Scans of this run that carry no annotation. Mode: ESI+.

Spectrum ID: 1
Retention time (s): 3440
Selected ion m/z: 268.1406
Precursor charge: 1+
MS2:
211.2100	100.0;
210.8970	64.2;
84.9190	47.1;
98.8690	43.1;
142.1150	39.2;
56.9920	37.5;
240.0841	30.8;
221.9231	25.4;
150.8441	23.0;
233.1591	22.7;
176.2110	22.4;
251.0220	21.2;
223.1740	20.8;
222.8490	19.6;
232.1121	19.5;
206.9840	19.1;
70.9430	17.7;
86.0380	16.3
END

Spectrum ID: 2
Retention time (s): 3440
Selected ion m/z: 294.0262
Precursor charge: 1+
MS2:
161.0841	100.0;
221.1100	74.2;
171.0300	61.2;
56.9230	49.6;
156.9430	43.3;
86.8760	37.3;
83.0970	35.6;
101.9790	32.4;
203.0981	30.9;
223.9340	28.0;
103.0450	27.8;
270.9720	23.9;
276.1161	21.3;
207.9791	20.6;
175.9770	18.9;
232.7810	18.8;
59.0210	13.0;
179.9961	12.2
END

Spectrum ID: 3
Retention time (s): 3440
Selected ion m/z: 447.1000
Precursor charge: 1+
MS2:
148.9731	100.0;
361.0230	89.5;
85.0830	29.7;
91.0561	26.6;
358.9310	23.5;
166.9641	22.4;
71.1050	21.6;
99.1261	19.7;
359.9210	15.0;
93.0251	11.9;
223.1570	11.4;
224.9880	8.8;
360.2860	7.7;
73.0290	7.6;
429.0850	7.6;
343.1350	7.5;
57.0320	6.0;
326.7830	5.0
END

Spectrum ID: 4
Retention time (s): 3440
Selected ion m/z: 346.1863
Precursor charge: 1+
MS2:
99.0050	100.0;
328.0670	46.1;
146.0041	29.5;
205.0600	28.3;
57.0031	26.6;
273.8780	22.1;
201.7781	21.7;
175.1981	21.1;
268.7800	20.9;
311.2810	20.9;
148.8600	20.1;
205.9510	19.9;
222.9851	19.4;
144.9351	18.4;
140.1450	18.3;
269.2060	17.6;
111.1270	17.3;
328.8360	16.5
END

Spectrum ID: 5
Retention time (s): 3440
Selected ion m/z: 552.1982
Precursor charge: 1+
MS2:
239.0710	100.0;
371.1601	71.7;
241.0930	67.0;
221.1010	53.4;
297.1471	48.4;
225.0040	46.5;
240.0780	46.4;
301.0620	38.5;
299.0270	35.7;
223.1030	34.0;
149.0130	32.5;
222.0170	27.4;
295.1110	24.2;
226.0871	22.3;
226.8340	21.8;
166.9440	21.1;
227.2080	20.7;
299.9800	17.4
END

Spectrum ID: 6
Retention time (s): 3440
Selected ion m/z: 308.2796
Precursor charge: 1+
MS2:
58.9141	100.0;
56.9851	16.1;
117.0281	7.6;
122.9930	7.2;
71.0340	3.5;
291.0910	3.3;
96.9961	2.9;
106.9611	2.5;
221.1811	2.4;
112.9970	2.3;
213.0511	2.2;
80.9470	1.9;
167.1061	1.9;
193.0880	1.8;
281.0070	1.8;
209.0951	1.7;
146.9581	1.6;
149.0141	1.6
END

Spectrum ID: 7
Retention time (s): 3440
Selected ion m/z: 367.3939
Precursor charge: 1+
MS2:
243.9810	100.0;
226.0870	62.5;
59.0760	36.2;
197.1770	24.6;
56.9931	22.3;
68.9500	17.9;
70.8840	14.1;
331.3210	9.6;
184.9581	6.0;
115.0600	5.8;
95.0961	5.6;
109.0840	5.6;
309.3230	5.6;
100.9950	5.5;
338.9960	5.3;
158.1131	5.2;
325.1350	5.1;
289.1530	4.8
END

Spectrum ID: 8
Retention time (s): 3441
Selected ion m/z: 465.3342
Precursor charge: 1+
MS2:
361.8720	100.0;
362.1720	86.2;
360.9380	65.4;
431.9771	56.5;
343.9231	50.7;
358.8741	48.4;
359.7431	43.7;
91.1161	41.0;
360.1451	39.1;
148.8700	35.3;
418.9940	31.9;
327.9970	29.1;
432.3780	28.5;
333.3580	26.0;
342.3080	24.5;
151.0080	22.1;
183.8581	21.7;
273.2520	20.8
END

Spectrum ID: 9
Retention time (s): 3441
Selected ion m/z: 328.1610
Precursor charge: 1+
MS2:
239.0150	100.0;
221.0641	82.0;
225.0350	32.9;
99.0460	18.8;
73.0220	9.5;
226.9030	5.0;
82.9660	4.8;
229.1121	3.9;
230.1390	3.8;
71.0441	3.6;
232.9060	3.3;
296.0080	3.3;
233.9741	3.3;
221.8200	3.0;
309.7811	2.9;
239.9490	2.7;
94.8790	2.7;
251.2001	2.5
END

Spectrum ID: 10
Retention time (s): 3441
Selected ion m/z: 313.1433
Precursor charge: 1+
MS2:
139.0210	100.0;
91.0201	90.8;
203.0650	79.0;
92.0490	59.0;
148.8560	58.2;
54.9491	45.2;
149.9190	40.5;
56.9840	35.1;
185.1151	32.1;
150.9541	31.4;
227.0110	27.7;
225.9680	27.6;
71.0590	25.2;
93.0320	25.0;
97.0520	18.4;
111.0970	16.8;
225.0730	16.4;
68.9830	15.5
END

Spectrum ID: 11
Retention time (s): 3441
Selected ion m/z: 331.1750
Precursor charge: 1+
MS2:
98.9420	100.0;
228.9601	49.8;
271.0180	46.2;
95.0211	10.2;
148.9121	9.9;
176.7850	9.9;
90.9880	9.6;
215.1270	9.4;
57.0560	8.9;
91.9680	6.1;
160.9911	6.1;
173.1361	6.0;
312.9570	5.7;
239.0551	5.5;
240.8310	5.2;
69.0070	5.0;
236.9500	4.9;
202.0241	4.9
END

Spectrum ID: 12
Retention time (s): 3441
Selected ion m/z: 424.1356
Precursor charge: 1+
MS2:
99.0001	100.0;
181.9650	11.2;
384.1910	9.6;
157.0631	8.9;
352.1021	8.2;
188.2200	8.2;
378.2460	7.1;
306.9870	6.8;
359.8630	6.7;
304.8800	6.7;
84.0620	6.5;
295.2520	6.4;
388.4780	6.1;
200.1010	6.1;
275.7341	6.0;
149.1050	5.7;
175.9540	5.5;
395.8990	5.5
END

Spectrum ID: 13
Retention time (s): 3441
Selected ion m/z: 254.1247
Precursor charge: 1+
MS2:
94.9371	100.0;
57.0181	36.9;
209.1340	36.3;
198.0220	25.1;
99.0831	23.8;
140.0201	15.6;
97.1180	15.4;
209.9961	15.0;
211.0980	14.6;
133.0990	12.2;
161.1971	12.1;
58.0150	12.0;
83.0741	11.5;
122.1601	10.2;
229.9291	10.1;
199.8150	9.8;
172.0511	8.5;
141.9491	7.8
END

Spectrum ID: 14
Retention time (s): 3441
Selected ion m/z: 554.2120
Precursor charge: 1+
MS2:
241.1400	100.0;
223.1201	70.6;
239.0511	51.6;
300.8680	39.4;
297.9710	28.9;
224.9840	27.3;
371.0570	25.1;
372.1530	24.9;
239.9620	23.2;
355.1790	22.6;
371.3680	19.1;
395.4760	18.1;
297.1611	16.5;
151.0641	16.2;
299.3750	15.1;
299.8911	15.0;
243.1610	14.8;
282.9670	14.6
END

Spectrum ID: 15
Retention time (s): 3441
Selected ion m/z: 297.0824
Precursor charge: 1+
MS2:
227.9380	100.0;
226.0610	82.4;
56.9881	47.6;
88.0921	37.9;
73.0220	35.5;
238.0140	35.5;
93.1030	32.1;
74.0621	31.2;
57.9740	28.1;
226.8360	28.0;
68.9621	27.7;
235.1330	26.3;
284.0200	26.0;
71.0030	25.8;
227.2300	24.5;
123.0750	23.6;
55.0160	23.4;
111.0240	20.4
END

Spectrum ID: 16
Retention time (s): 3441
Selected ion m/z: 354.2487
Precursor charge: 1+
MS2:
58.9851	100.0;
87.0010	53.0;
101.0471	33.4;
133.0660	28.0;
98.9180	26.2;
103.0711	23.6;
72.9801	23.5;
224.9290	20.1;
87.9850	20.1;
292.1190	17.7;
143.0231	14.8;
336.1011	13.2;
125.1290	11.1;
247.2490	11.0;
86.0650	11.0;
81.0860	10.9;
298.1300	10.3;
121.0600	9.3
END

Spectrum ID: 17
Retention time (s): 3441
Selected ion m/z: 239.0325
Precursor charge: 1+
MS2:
220.9731	100.0;
91.0280	65.1;
73.0160	41.6;
89.0191	30.9;
104.9601	24.0;
56.9970	16.0;
95.0340	12.7;
58.9030	11.4;
68.9960	10.6;
149.1560	9.3;
163.1430	9.2;
123.0960	8.9;
54.9430	8.5;
132.9230	8.4;
97.0750	7.7;
71.0010	6.8;
210.9150	6.8;
109.0920	6.8
END

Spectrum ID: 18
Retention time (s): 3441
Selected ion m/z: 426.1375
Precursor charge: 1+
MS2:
203.0901	100.0;
139.0771	26.8;
185.0591	25.5;
71.0230	13.3;
121.1640	10.3;
56.9961	9.3;
81.0630	3.6;
97.0970	2.2;
157.0871	2.1;
167.0850	2.1;
69.0361	2.0;
149.0390	1.9;
111.0460	1.8;
204.1240	1.4;
95.0680	1.3;
93.1060	1.1
END

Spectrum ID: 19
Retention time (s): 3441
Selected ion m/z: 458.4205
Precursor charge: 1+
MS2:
203.1310	100.0;
440.0280	82.0;
299.1740	57.8;
235.1501	57.7;
88.0300	45.9;
102.0010	42.4;
249.0460	42.3;
440.3391	41.8;
324.0961	39.3;
71.0191	38.5;
370.9481	38.4;
324.9440	38.2;
229.0051	37.1;
396.7540	33.0;
396.2560	31.1;
112.1150	30.6;
110.1060	29.3;
301.0380	28.6
END

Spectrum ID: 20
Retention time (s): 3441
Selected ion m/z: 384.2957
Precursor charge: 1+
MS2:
59.0131	100.0;
56.9831	19.1;
324.3611	14.5;
282.0550	12.2;
269.0540	11.6;
87.8871	10.4;
360.8391	10.1;
99.9420	9.6;
226.9730	8.8;
307.1020	8.3;
308.8470	8.1;
284.9080	7.9;
328.1380	7.6;
356.1430	7.6;
254.0020	7.5;
307.7790	7.3;
127.1160	7.0;
349.1441	6.9
END

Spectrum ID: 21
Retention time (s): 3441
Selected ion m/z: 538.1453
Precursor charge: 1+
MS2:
301.0261	100.0;
299.0091	86.6;
417.0850	54.7;
223.0570	36.4;
300.0360	20.4;
505.0760	16.2;
283.0221	13.7;
150.0581	13.4;
149.0340	12.8;
167.1800	10.4;
73.0800	9.7;
415.0450	9.0;
280.9160	8.3;
342.9640	8.3;
346.9970	8.1;
225.0511	7.7;
361.0880	7.5;
521.0450	7.3
END

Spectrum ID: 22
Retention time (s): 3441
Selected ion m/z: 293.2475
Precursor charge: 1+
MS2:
101.0620	100.0;
149.0300	17.9;
122.9740	13.0;
58.9561	11.7;
57.0340	10.8;
137.1731	6.0;
247.2731	5.2;
181.0840	5.1;
202.1160	4.4;
173.0830	4.3;
163.0060	4.0;
117.0181	4.0;
215.1391	3.9;
95.1201	3.6;
109.0811	3.6;
207.8700	3.5;
81.0490	3.4;
165.0411	3.3
END

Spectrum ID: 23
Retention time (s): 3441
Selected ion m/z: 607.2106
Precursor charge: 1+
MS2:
239.0220	100.0;
225.0390	99.7;
221.0540	92.5;
240.0871	43.7;
221.9931	40.7;
462.9051	32.6;
226.2850	31.4;
295.9891	27.2;
413.0870	24.5;
562.1700	23.9;
449.3921	23.5;
72.9440	23.4;
225.8200	22.7;
239.7440	22.3;
468.3400	21.8;
298.8700	21.6;
593.6070	21.6;
590.1310	21.2
END

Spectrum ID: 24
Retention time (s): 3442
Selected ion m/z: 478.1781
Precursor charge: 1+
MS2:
371.0851	100.0;
300.9260	84.4;
297.1090	72.9;
239.0070	70.8;
222.9960	68.7;
226.9861	66.9;
240.9900	62.4;
148.9990	55.0;
166.9990	53.3;
239.9380	49.1;
224.8980	44.1;
299.0070	42.5;
221.0740	42.5;
226.0840	38.6;
73.0200	29.7;
295.0760	29.3;
222.0741	26.2;
150.9970	26.0
END

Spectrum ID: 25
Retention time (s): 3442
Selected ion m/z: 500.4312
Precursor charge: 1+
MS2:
74.0711	100.0;
479.0830	27.6;
345.8740	21.4;
428.7630	20.5;
438.6871	17.7;
306.2760	17.6;
84.8891	17.4;
102.0110	17.2;
402.1121	17.0;
334.1710	15.7;
309.1750	14.9;
429.3681	14.4;
284.7130	13.7;
234.7990	13.3;
71.9810	13.1;
423.1500	10.9;
214.2520	10.5;
271.8960	10.5
END

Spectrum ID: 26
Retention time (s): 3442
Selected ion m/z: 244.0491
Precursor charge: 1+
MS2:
160.0180	100.0;
83.0471	74.7;
55.0300	62.3;
215.9841	41.8;
111.9530	31.7;
85.0040	31.4;
157.9081	21.8;
131.9901	21.4;
129.9230	17.9;
72.9761	17.9;
214.0011	11.8;
233.8770	11.3;
226.0800	11.1;
102.9441	9.8;
161.9610	8.4;
169.9561	7.4;
57.9730	6.8;
116.0570	6.1
END

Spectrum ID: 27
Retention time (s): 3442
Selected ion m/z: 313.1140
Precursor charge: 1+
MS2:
90.9710	100.0;
149.0361	50.9;
99.0841	15.7;
225.0340	3.0;
54.8931	2.6;
57.0171	2.0
END

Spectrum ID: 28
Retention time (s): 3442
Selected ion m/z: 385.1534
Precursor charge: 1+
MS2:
245.9541	100.0;
161.9220	73.5;
226.9691	36.8;
217.9470	36.5;
220.0050	33.9;
263.9820	30.3;
172.0220	29.6;
244.9861	29.1;
174.0420	28.4;
218.9510	22.0;
263.0331	13.6;
189.8680	13.3;
222.9970	12.1;
239.0470	10.2;
91.0621	9.9;
221.1180	9.5;
227.9760	8.5;
99.0270	8.3
END

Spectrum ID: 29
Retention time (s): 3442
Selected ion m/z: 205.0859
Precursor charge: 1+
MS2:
150.0660	100.0;
86.0630	97.2;
139.9520	61.7;
178.0980	42.1;
188.1280	34.4;
119.1490	33.4;
132.8531	32.0;
114.0541	28.0;
54.9250	27.2;
106.1311	26.3;
86.9500	23.0;
122.0820	22.1;
159.8690	22.0;
99.8981	20.1;
83.0750	18.8;
119.8650	15.1;
168.0880	14.7;
136.1650	14.5
END

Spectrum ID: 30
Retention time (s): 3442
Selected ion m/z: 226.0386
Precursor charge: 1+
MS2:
55.0611	100.0;
83.0130	47.5;
72.9761	21.1;
84.9201	3.4;
209.1620	2.6;
56.9360	1.9;
81.0590	1.8;
100.0461	1.7;
69.0320	1.6;
95.0550	1.5;
99.0111	1.3;
121.0660	1.2;
96.9611	1.1;
109.1050	1.1;
107.0550	1.0
END

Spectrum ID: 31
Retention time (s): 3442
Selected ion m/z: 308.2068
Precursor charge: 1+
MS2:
101.0230	100.0;
57.0350	67.5;
58.9050	65.0;
99.0610	30.5;
121.1461	24.2;
176.8400	19.3;
89.0610	19.3;
97.0830	18.0;
90.9381	16.6;
248.7460	16.3;
272.1111	15.4;
201.0080	14.4;
171.0710	13.7;
141.8930	13.7;
206.1170	12.2;
92.9820	12.2;
179.1390	11.8;
127.0520	11.8
END

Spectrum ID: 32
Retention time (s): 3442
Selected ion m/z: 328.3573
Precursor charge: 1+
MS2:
220.9971	100.0;
239.0630	91.7;
224.9480	62.3;
72.9830	16.5;
56.9560	12.6;
98.9210	10.2;
239.9851	10.0;
310.1190	9.6;
233.9621	6.9;
232.9111	6.6;
149.8800	5.9;
222.1681	5.8;
90.9330	5.6;
185.8741	5.3;
83.1020	5.3;
162.8750	5.1;
70.9170	4.6;
165.0000	4.6
END

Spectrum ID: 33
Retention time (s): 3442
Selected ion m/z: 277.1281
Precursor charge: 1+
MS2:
235.2680	100.0;
156.9370	40.5;
158.9990	23.1;
56.9281	22.0;
221.1600	20.4;
177.1450	18.0;
161.1121	13.9;
259.3090	12.1;
193.0271	11.2;
249.1021	11.2;
178.9981	10.7;
183.1280	10.3;
139.0920	10.3;
137.0360	10.1;
170.9900	9.9;
105.0950	9.4;
99.0701	9.3;
108.9910	9.1
END

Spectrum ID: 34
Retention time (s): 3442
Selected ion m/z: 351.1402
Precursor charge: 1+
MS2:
228.0461	100.0;
101.0991	47.0;
57.0770	6.9;
210.2330	6.5;
309.1571	5.8;
157.0350	4.4;
218.0970	4.1;
242.9190	4.1;
290.7700	4.0;
295.0200	3.9;
200.0661	3.8;
249.8711	3.8;
142.9170	3.8;
58.9540	3.3;
307.8310	3.2;
201.8410	3.1;
277.1021	3.0;
144.0720	2.5
END

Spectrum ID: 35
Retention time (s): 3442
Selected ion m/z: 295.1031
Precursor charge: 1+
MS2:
227.9250	100.0;
228.2270	83.6;
54.9200	79.5;
226.2260	72.7;
225.9260	62.0;
227.1920	61.5;
238.0861	38.4;
99.0430	35.5;
284.1230	34.7;
282.0480	30.7;
73.0030	30.2;
91.0010	30.1;
68.9630	26.0;
56.9780	23.6;
84.0980	23.4;
226.8070	23.1;
152.8311	22.3;
255.9990	22.3
END

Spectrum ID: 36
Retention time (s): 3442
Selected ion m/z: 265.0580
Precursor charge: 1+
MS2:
224.0370	100.0;
83.1071	37.2;
59.0091	34.5;
220.2190	29.2;
141.9480	28.9;
237.9611	19.8;
66.9360	17.6;
101.1251	16.0;
180.0241	15.2;
241.2350	13.8;
220.9750	13.7;
135.8270	13.6;
148.8160	12.8;
105.9621	12.7;
85.9501	12.3;
247.9691	12.1;
140.0290	11.8;
202.0360	11.6
END

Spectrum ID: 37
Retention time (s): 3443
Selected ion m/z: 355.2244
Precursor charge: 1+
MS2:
91.0400	100.0;
285.0220	63.7;
72.9970	38.6;
302.8420	13.8;
268.9580	13.2;
303.1790	10.9;
92.9950	3.6;
286.9561	3.0;
299.0230	2.4;
88.1081	1.9;
74.9190	1.8;
199.1540	1.7;
86.9491	1.7;
142.0381	1.3;
85.0890	1.3;
189.0901	1.2;
56.9461	1.2;
319.2630	1.0
END

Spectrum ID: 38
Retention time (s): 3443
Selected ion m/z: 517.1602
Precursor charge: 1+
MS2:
239.0600	100.0;
225.0820	67.5;
221.0641	58.9;
508.3430	13.9;
499.1120	13.4;
91.1241	11.8;
167.1770	11.6;
295.1551	10.6;
313.2101	10.5;
210.9570	10.1;
433.2010	9.7;
212.9870	9.6;
354.8080	9.6;
398.9550	9.1;
227.0861	8.5;
355.1400	8.5;
284.9330	8.4;
238.1990	8.2
END

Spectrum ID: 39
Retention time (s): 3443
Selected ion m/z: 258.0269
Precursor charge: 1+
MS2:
57.9330	100.0;
229.9600	78.6;
215.9180	74.8;
68.9360	52.4;
83.0791	43.9;
211.9541	43.4;
160.0280	43.2;
240.0560	43.2;
56.9100	43.1;
163.1061	41.2;
175.9260	37.9;
157.9421	35.1;
235.0970	31.0;
112.0750	30.5;
201.9011	30.4;
80.9560	30.1;
233.9281	29.5;
223.0520	28.3
END

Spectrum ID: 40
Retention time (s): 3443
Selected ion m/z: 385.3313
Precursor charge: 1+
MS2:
224.9951	100.0;
239.0450	41.6;
243.9830	31.4;
221.0220	30.4;
159.9621	22.4;
99.0331	20.4;
73.0490	19.2;
148.9960	18.3;
295.1050	13.0;
227.0470	12.3;
171.9550	12.0;
216.0550	11.0;
299.2090	10.9;
167.0040	9.6;
298.8880	9.5;
169.9780	8.1;
313.0620	5.6;
188.0451	5.6
END

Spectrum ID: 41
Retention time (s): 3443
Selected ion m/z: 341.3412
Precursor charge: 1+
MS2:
99.0010	100.0;
73.0631	44.3;
91.0520	42.1;
54.9430	15.4;
324.9960	14.4;
323.2450	4.3;
108.9641	4.2;
225.0710	3.2;
175.2250	3.2;
285.1111	3.0;
84.9490	2.9;
57.0590	2.8;
228.1080	2.7;
107.0770	2.2;
97.0410	2.2;
218.1420	2.1;
247.1591	2.1;
271.1790	2.0
END

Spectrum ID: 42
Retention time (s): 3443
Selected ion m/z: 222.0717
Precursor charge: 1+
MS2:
91.1220	100.0;
73.0060	88.1;
74.0020	57.1;
92.0740	54.0;
204.0370	35.5;
140.1281	25.3;
87.0470	7.5;
207.9020	6.8;
56.9570	5.7;
85.9760	5.4;
95.0110	5.0;
162.0770	4.7;
136.8710	4.6;
165.9960	4.5;
164.0251	4.4;
193.9780	3.9;
57.9241	3.6;
95.9121	3.2
END

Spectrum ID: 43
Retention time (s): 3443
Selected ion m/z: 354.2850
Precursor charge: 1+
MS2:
86.9240	100.0;
103.0401	58.0;
58.9580	57.8;
101.0041	26.0;
87.9751	22.4;
195.0761	16.4;
211.0480	12.3;
57.0241	12.2;
145.0530	12.2;
210.1670	11.9;
71.0371	11.9;
336.7010	11.6;
156.9131	11.2;
160.8851	10.7;
227.0911	10.6;
225.0770	9.4;
250.1161	9.1;
336.0630	9.0
END

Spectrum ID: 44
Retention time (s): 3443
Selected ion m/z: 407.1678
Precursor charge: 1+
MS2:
148.9140	100.0;
284.0970	98.8;
265.9570	83.6;
337.1280	82.4;
131.0400	76.1;
122.9870	64.5;
258.9320	63.7;
339.6871	63.6;
224.0471	53.3;
316.2100	52.8;
95.0131	51.9;
277.1870	51.8;
225.1430	51.8;
249.0191	51.6;
217.7990	45.9;
208.1670	45.6;
201.1190	44.9;
97.0100	44.7
END

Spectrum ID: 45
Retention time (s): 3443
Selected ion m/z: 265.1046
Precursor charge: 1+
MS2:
176.9241	100.0;
56.9190	90.1;
149.0100	80.9;
205.1050	78.9;
162.9560	66.7;
59.0010	66.4;
121.0501	66.2;
135.0110	65.2;
123.0670	57.9;
69.0521	55.6;
109.0980	51.7;
219.0421	49.1;
247.1180	45.2;
70.9360	45.2;
180.9361	40.7;
197.8340	40.1;
107.0860	37.8;
220.0720	35.1
END

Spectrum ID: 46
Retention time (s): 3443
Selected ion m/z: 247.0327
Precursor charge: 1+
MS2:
224.0411	100.0;
140.0250	46.7;
173.0500	39.5;
56.9980	38.0;
162.9940	37.6;
133.0311	35.5;
109.0441	31.6;
189.1821	31.2;
86.0970	30.5;
161.8411	28.7;
219.0970	28.7;
147.0230	27.4;
191.1541	26.6;
187.0981	26.3;
95.0130	24.0;
121.1150	23.7;
118.9211	23.5;
58.9420	22.7
END

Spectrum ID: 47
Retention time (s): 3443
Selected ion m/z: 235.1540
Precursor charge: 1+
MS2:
56.9301	100.0;
179.1451	94.0;
122.9741	8.4;
217.1181	7.0;
95.0390	4.3;
175.0971	4.0;
161.0320	3.7;
101.0330	3.5;
106.9960	3.4;
135.0410	3.0;
109.0710	2.9;
147.0901	2.8;
207.0700	2.8;
174.1191	2.7;
119.1400	2.5;
121.1390	2.4;
105.0920	2.3;
156.1310	2.2
END

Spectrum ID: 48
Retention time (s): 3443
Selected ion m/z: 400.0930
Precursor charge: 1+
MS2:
88.0700	100.0;
198.9010	79.9;
101.0691	67.0;
71.0531	64.2;
129.0260	59.2;
241.0571	46.8;
258.9290	45.1;
276.8740	43.0;
54.9330	36.0;
300.0140	34.9;
57.0500	34.9;
199.9530	26.4;
372.1601	26.4;
111.0550	26.1;
326.3350	23.0;
357.8900	20.3;
112.0810	20.2;
300.3710	18.4
END

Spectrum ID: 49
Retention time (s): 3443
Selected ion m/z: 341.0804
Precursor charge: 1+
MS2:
73.0011	100.0;
99.1291	89.9;
91.0281	81.1;
324.9910	33.7;
54.9240	12.8;
268.9550	5.0;
74.8780	4.3;
323.0370	3.5;
295.1470	3.2;
123.1490	2.7;
299.2480	2.6;
228.0911	2.5;
281.2740	2.3;
195.0421	2.3;
57.0440	2.1;
121.1290	2.1;
313.0810	2.0;
71.0811	2.0
END

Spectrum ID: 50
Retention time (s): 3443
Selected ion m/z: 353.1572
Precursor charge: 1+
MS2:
99.0930	100.0;
100.1380	64.1;
68.9941	45.1;
56.9641	39.7;
230.0140	35.1;
97.0890	29.1;
342.9770	23.5;
111.0630	21.7;
101.1030	20.7;
71.0621	19.9;
281.0790	17.1;
325.1541	17.1;
82.9451	15.4;
229.1021	14.0;
123.1300	13.5;
265.0330	13.3;
295.1511	13.2;
202.1170	13.0
END

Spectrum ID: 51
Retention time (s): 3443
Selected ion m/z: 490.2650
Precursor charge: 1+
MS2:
99.0421	100.0;
419.6570	41.1;
401.9241	33.2;
320.3190	19.7;
86.9950	19.2;
85.9990	15.9;
444.1980	13.6;
473.2950	13.2;
202.1160	13.1;
109.0450	11.7;
303.8820	11.5;
281.2000	11.1;
329.0410	11.0;
437.1440	11.0;
315.0030	10.9;
402.3061	10.6;
209.1750	10.5;
204.1071	10.1
END

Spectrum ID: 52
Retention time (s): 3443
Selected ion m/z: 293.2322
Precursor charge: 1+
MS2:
100.9670	100.0;
123.0260	26.6;
148.9450	20.2;
56.9610	12.0;
58.9650	11.0;
95.0731	9.8;
237.1020	6.3;
217.0771	5.8;
81.0421	5.7;
209.0280	5.5;
215.1730	5.2;
218.8850	4.8;
70.9320	4.7;
191.1931	4.2;
247.1691	4.1;
135.0830	4.0;
201.8550	3.9;
189.0820	3.8
END

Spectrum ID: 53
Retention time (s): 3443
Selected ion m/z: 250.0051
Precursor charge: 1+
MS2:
232.0690	100.0;
206.0890	64.7;
100.9640	62.2;
56.9640	55.6;
194.0561	45.9;
162.0051	40.3;
81.0340	40.1;
119.1211	37.7;
58.9571	35.0;
99.0310	34.8;
204.1300	30.8;
223.0050	26.8;
172.1101	23.4;
161.1220	23.1;
194.8801	22.5;
164.9090	21.4;
138.0840	17.6;
70.9510	17.5
END

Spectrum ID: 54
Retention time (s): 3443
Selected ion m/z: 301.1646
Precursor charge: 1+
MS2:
242.0010	100.0;
254.9700	51.6;
282.9320	39.5;
215.0220	37.9;
260.0240	36.7;
216.1371	29.8;
210.8960	26.3;
113.1410	24.3;
54.9391	22.0;
211.2130	20.0;
284.8750	19.1;
83.0600	17.3;
227.0660	16.2;
86.0260	15.8;
129.0851	15.2;
81.1060	14.7;
56.9790	13.3;
85.1071	13.3
END

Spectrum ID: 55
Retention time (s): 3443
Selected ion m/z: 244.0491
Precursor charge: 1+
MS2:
162.9771	100.0;
144.9621	66.0;
160.9321	63.2;
217.0140	45.8;
219.0471	18.3;
222.0441	17.0;
178.9250	13.0;
86.0880	10.5;
99.0130	10.4;
55.0080	9.2;
214.9431	8.7;
133.0130	7.0;
83.1150	6.5;
172.9931	5.2;
158.9430	5.2;
114.0080	4.8;
171.1080	4.7;
86.9430	4.5
END

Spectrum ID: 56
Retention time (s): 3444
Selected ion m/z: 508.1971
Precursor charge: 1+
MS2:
244.1060	100.0;
480.4670	53.2;
421.0710	51.4;
303.3740	34.5;
425.2930	30.1;
262.9531	29.9;
462.4181	28.8;
226.0910	28.6;
201.0800	28.0;
247.1390	27.0;
430.0610	26.9;
196.0450	26.7;
337.2870	25.1;
499.4740	25.1;
344.0791	25.0;
72.9890	24.2;
113.0610	23.8;
433.1460	23.7
END

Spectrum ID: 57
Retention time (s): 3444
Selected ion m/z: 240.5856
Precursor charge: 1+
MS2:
85.9370	100.0;
158.1080	52.8;
197.1771	49.3;
84.9941	44.0;
80.9170	35.8;
184.0570	33.9;
88.1001	29.3;
187.9210	27.3;
196.8140	27.0;
189.1500	23.9;
233.1070	14.0
END

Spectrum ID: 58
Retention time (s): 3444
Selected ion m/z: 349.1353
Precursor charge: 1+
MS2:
229.0560	100.0;
146.9720	48.3;
349.1340	14.6;
148.9400	11.7;
270.9360	8.3;
119.0080	5.5;
260.0190	5.1;
163.0091	5.0;
218.9950	4.2;
231.0910	4.0;
271.2991	4.0;
309.0850	3.3;
249.0160	3.2;
99.0211	3.0;
85.0490	3.0;
137.0480	2.9;
73.0981	2.8;
320.8871	2.8
END

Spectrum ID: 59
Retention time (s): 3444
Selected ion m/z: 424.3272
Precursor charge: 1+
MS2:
99.1150	100.0;
254.9300	11.5;
283.0231	9.0;
378.0000	8.1;
375.8360	7.4;
141.0030	4.3;
136.1440	4.3;
88.9260	4.2;
277.0730	3.7;
384.9550	3.7;
135.0140	3.2;
115.0070	3.1;
129.0140	2.8;
325.2450	2.8;
235.1551	2.6;
275.9761	2.6;
218.9680	2.6;
110.9310	2.5
END

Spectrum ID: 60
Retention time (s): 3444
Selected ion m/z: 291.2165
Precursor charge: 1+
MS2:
138.1171	100.0;
273.9270	93.8;
219.0120	80.8;
191.2160	74.7;
256.1681	68.2;
227.9831	61.1;
74.1060	58.3;
163.0031	50.8;
215.8680	50.3;
55.0310	50.2;
196.9700	50.2;
83.1060	48.6;
81.0690	44.0;
89.1250	40.7;
190.0940	40.2;
275.3300	39.2;
175.1801	38.5;
177.8411	35.0
END

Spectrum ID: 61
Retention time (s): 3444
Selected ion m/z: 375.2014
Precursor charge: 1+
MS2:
99.0620	100.0;
251.8531	50.1;
90.9081	43.2;
356.9450	32.8;
217.1000	31.4;
213.1030	31.2;
270.0011	29.7;
357.3801	29.7;
287.1490	24.9;
234.0561	21.1;
142.0520	20.9;
288.8201	20.1;
237.0291	19.6;
189.1380	19.3;
289.1880	19.0;
271.9231	18.7;
283.1351	16.2;
295.2971	15.8
END

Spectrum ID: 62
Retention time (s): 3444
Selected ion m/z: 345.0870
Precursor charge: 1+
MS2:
345.0830	100.0;
221.9590	82.2;
214.9280	12.8;
204.0391	10.3;
255.1501	10.0;
285.1600	7.4;
243.0571	6.6;
217.0870	6.3;
211.0110	6.0;
327.9111	6.0;
221.0070	5.9;
123.0861	5.6;
217.8360	5.2;
206.7890	5.1;
302.8030	5.0;
299.0961	4.9;
256.2170	4.8;
111.0720	4.5
END

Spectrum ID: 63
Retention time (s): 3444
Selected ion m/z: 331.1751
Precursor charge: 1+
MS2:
148.9980	100.0;
98.9420	50.1;
55.0001	18.9;
112.8820	12.9;
170.8970	12.6;
186.8941	10.8;
99.9991	10.1;
226.9001	9.6;
176.0811	9.4;
83.9531	9.1;
279.1721	9.0;
104.8811	9.0;
229.7821	9.0;
202.8111	8.8;
139.1621	8.6;
69.9380	8.5;
101.8530	8.4;
97.1040	8.1
END

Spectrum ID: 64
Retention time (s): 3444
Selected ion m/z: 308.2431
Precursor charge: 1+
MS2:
56.9940	100.0;
101.0180	97.7;
58.9610	96.7;
89.0391	24.7;
99.0210	24.1;
115.1010	24.0;
111.0481	23.6;
128.9011	18.7;
158.9301	17.4;
263.8770	15.7;
122.0840	15.0;
133.0901	15.0;
161.9600	14.8;
261.9500	13.2;
72.9270	13.0;
191.8871	13.0;
85.8880	12.0;
163.9380	11.9
END

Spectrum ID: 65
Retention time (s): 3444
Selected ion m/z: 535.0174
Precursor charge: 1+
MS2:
223.0330	100.0;
240.9710	69.9;
221.0780	68.8;
225.0130	53.5;
227.1590	51.5;
244.8930	43.8;
90.9990	43.4;
239.1150	41.0;
411.9071	38.7;
167.0620	33.7;
429.7650	31.9;
298.8581	29.7;
240.1760	26.7;
263.0500	25.1;
418.2771	23.9;
222.0430	23.9;
299.3650	19.7;
492.6720	18.7
END

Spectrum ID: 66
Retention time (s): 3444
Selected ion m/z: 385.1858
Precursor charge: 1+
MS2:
245.0101	100.0;
218.9801	94.5;
262.8640	73.8;
225.0970	34.6;
225.9670	34.0;
162.9100	26.6;
239.0670	16.2;
216.9730	14.6;
160.8730	14.5;
239.9020	12.3;
339.9940	12.0;
222.0791	11.8;
221.1060	11.4;
149.0511	10.4;
144.9150	8.9;
240.2730	8.9;
299.9300	8.8;
91.0690	8.6
END

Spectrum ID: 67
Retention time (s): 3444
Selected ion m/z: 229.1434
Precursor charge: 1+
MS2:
100.0500	100.0;
69.0621	25.3;
114.0041	16.5;
108.0001	12.4;
88.0530	12.0;
54.9100	11.9;
115.0001	9.5;
73.0250	7.7;
151.0000	7.6;
83.0190	6.5;
95.0970	6.3;
97.0130	5.2;
56.9510	4.8;
105.0171	4.1;
146.9251	4.0;
142.1300	3.6;
109.0790	3.3;
200.9400	3.2
END

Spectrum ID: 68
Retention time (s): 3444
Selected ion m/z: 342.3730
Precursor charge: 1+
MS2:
99.0440	100.0;
100.1381	56.3;
56.9670	46.4;
326.0190	29.4;
71.0440	29.2;
73.0660	28.1;
85.9691	14.8;
69.9670	13.6;
122.9921	13.2;
54.9790	12.2;
90.9810	11.5;
227.9971	11.4;
184.0190	10.6;
185.9610	10.3;
162.0521	9.7;
101.0940	8.7;
153.0921	8.5;
198.0531	8.2
END

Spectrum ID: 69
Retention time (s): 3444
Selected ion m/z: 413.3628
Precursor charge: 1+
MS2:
71.0140	100.0;
111.0370	75.1;
101.0811	71.3;
84.9510	65.9;
128.9670	58.0;
114.9791	51.7;
267.1311	50.6;
301.2540	49.7;
57.0200	48.3;
300.9001	45.2;
315.1941	43.8;
189.1141	32.3;
185.0990	31.7;
82.9611	30.0;
138.8511	27.9;
171.2151	27.3;
223.1090	21.3;
341.9050	20.8
END

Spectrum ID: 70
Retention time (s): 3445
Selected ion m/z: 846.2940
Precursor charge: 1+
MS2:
224.9411	100.0;
239.0090	81.2;
221.1300	78.3;
694.4690	50.4;
295.0981	38.8;
425.3521	28.4;
280.8090	26.4;
306.2580	23.1;
395.3760	18.9;
837.7751	18.2;
298.8080	18.2;
324.9950	17.5;
355.0130	16.7;
829.1430	16.3;
559.0190	15.6;
617.4110	14.9;
412.8260	14.9;
252.8950	14.4
END

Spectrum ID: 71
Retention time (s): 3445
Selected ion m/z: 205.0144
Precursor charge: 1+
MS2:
148.9901	100.0;
100.9471	34.7;
116.9630	25.2;
119.0191	24.0;
186.9371	20.4;
121.0481	20.1;
57.0080	18.2;
123.0730	17.3;
145.0240	14.0;
86.8870	13.0;
163.0300	12.6;
124.0411	12.6;
107.1040	12.4;
54.9390	11.2;
163.9980	10.8;
93.0170	10.4;
109.1290	9.8;
85.0331	9.3
END

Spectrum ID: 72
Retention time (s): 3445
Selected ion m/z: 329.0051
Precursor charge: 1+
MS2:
91.0800	100.0;
99.0100	37.6;
148.9200	30.6;
241.0240	20.8;
223.0140	17.6;
239.0720	11.9;
227.0861	9.2;
136.8770	8.5;
301.0680	8.4;
151.9331	7.5;
56.9190	7.0;
86.0011	6.3;
201.0940	5.8;
204.8510	5.5;
165.1551	5.4;
277.1750	4.9;
182.1900	4.9;
130.0840	4.8
END

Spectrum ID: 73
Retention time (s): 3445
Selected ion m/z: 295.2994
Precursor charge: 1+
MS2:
224.9931	100.0;
91.0461	21.3;
73.0011	20.5;
227.0250	14.6;
229.0401	2.5;
57.0410	1.8;
221.0570	1.2;
225.8820	1.1;
74.9110	1.0;
58.9220	1.0
END

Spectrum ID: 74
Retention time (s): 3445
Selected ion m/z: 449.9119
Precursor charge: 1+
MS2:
98.9510	100.0;
208.9850	62.4;
321.1020	59.1;
322.8990	43.5;
210.9670	34.8;
355.3550	34.7;
401.7900	30.3;
284.7610	22.2;
354.8981	21.2;
338.1911	20.9;
361.2370	18.5;
133.1040	17.5;
91.0321	17.3;
318.8390	15.4;
226.0490	14.9;
375.8780	14.8;
362.2370	13.4;
427.3500	13.3
END

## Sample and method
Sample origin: Homo sapiens
Instrument: Orbitrap Eclipse
Method: MS/MS in quadrupole linear ion trap
Material: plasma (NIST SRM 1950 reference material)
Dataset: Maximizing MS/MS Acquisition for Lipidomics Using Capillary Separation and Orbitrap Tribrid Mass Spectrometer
